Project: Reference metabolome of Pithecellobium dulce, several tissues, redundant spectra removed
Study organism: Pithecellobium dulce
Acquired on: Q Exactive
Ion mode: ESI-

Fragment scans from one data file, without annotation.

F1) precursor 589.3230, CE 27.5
75.009: 999

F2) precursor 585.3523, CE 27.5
61.988: 999

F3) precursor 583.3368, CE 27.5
61.988: 999
281.248: 23

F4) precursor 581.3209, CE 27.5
61.988: 999
279.233: 21

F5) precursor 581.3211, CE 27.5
61.988: 999

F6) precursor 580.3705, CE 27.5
61.988: 999
80.965: 34

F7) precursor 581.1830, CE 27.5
78.959: 999
96.960: 33
96.970: 51
99.926: 115
115.921: 406
116.929: 343
150.980: 46
152.996: 314
171.007: 154
172.955: 65
178.884: 37
179.892: 428
180.900: 292
181.910: 41
196.895: 607
197.895: 40
205.908: 56
206.916: 37
221.903: 34
234.911: 26
235.918: 128
236.926: 297
237.928: 29
245.043: 39
252.921: 43
276.958: 28
278.937: 48
292.952: 28
310.963: 83
473.140: 71
481.258: 46
490.143: 63
533.160: 48
545.161: 57
563.172: 86
581.183: 970

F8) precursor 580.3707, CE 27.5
61.988: 999

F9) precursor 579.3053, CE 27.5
61.988: 999

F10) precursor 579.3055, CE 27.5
61.988: 999

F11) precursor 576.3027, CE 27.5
61.988: 999

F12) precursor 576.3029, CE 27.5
61.988: 999
80.965: 44

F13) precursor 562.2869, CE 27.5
61.988: 999
121.030: 63
179.035: 62

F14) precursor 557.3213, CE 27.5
61.988: 999

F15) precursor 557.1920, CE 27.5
59.014: 54
61.988: 32
71.014: 46
75.009: 28
79.957: 35
85.030: 40
96.960: 999
99.009: 45
101.024: 21
111.009: 24
113.025: 21
116.929: 25
129.020: 25
138.971: 33
375.060: 21
419.050: 84
557.191: 689

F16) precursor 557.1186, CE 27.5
79.957: 45
80.965: 26
96.960: 999
123.045: 36
138.971: 71
153.056: 52
241.002: 311
395.065: 42
557.119: 621

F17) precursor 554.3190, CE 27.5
61.988: 999
80.965: 115
94.981: 30
164.987: 20
225.008: 29

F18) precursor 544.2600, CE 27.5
59.014: 32
61.988: 999
96.960: 20
309.207: 33

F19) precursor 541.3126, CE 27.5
61.988: 999
478.318: 22

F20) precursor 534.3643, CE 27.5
61.988: 999

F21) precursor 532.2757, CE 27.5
61.988: 999

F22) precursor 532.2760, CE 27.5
61.988: 999

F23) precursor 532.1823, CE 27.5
59.014: 34
96.960: 34
116.051: 37
160.041: 999
161.044: 54
204.030: 37
532.181: 224

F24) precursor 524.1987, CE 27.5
59.014: 40
61.988: 999
96.960: 40
308.115: 24
448.188: 27
492.178: 49
524.205: 30

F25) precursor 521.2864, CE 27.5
61.988: 999

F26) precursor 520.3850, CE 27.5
61.988: 999

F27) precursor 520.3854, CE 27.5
61.988: 999

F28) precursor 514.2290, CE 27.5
61.988: 999

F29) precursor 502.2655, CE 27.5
61.988: 999

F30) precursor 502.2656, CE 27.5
61.988: 999

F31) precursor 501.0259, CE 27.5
59.014: 821
157.036: 31
159.015: 22
174.993: 233
201.026: 333
202.027: 32
217.003: 999
218.006: 34
343.038: 30
359.015: 709
360.017: 93

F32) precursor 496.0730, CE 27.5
61.988: 109
85.030: 28
96.960: 67
107.014: 23
121.030: 21
151.004: 114
163.004: 28
178.999: 50
243.030: 74
255.030: 183
256.033: 24
271.025: 345
272.029: 37
300.028: 688
301.035: 673
302.039: 45
433.078: 999
434.081: 143
453.143: 22

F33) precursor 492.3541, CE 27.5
59.014: 30
61.988: 999
69.639: 25

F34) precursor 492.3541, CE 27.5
61.988: 999

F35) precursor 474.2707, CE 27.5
61.988: 999
277.217: 20

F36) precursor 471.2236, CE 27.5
57.035: 41
59.014: 999
71.014: 41
85.030: 25
96.960: 85
113.025: 24
126.996: 37
192.116: 20
207.139: 207

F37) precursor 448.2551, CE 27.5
59.014: 57
61.988: 999
78.959: 55
121.030: 36
151.004: 25
152.996: 24
255.029: 26
256.033: 43
271.024: 48
272.028: 95
300.027: 64
301.032: 183
302.038: 130

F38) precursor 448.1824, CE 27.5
59.014: 40
61.988: 999

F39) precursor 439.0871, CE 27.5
78.959: 420
96.960: 305
96.970: 999
439.087: 27

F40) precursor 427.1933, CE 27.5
59.014: 41
61.988: 999
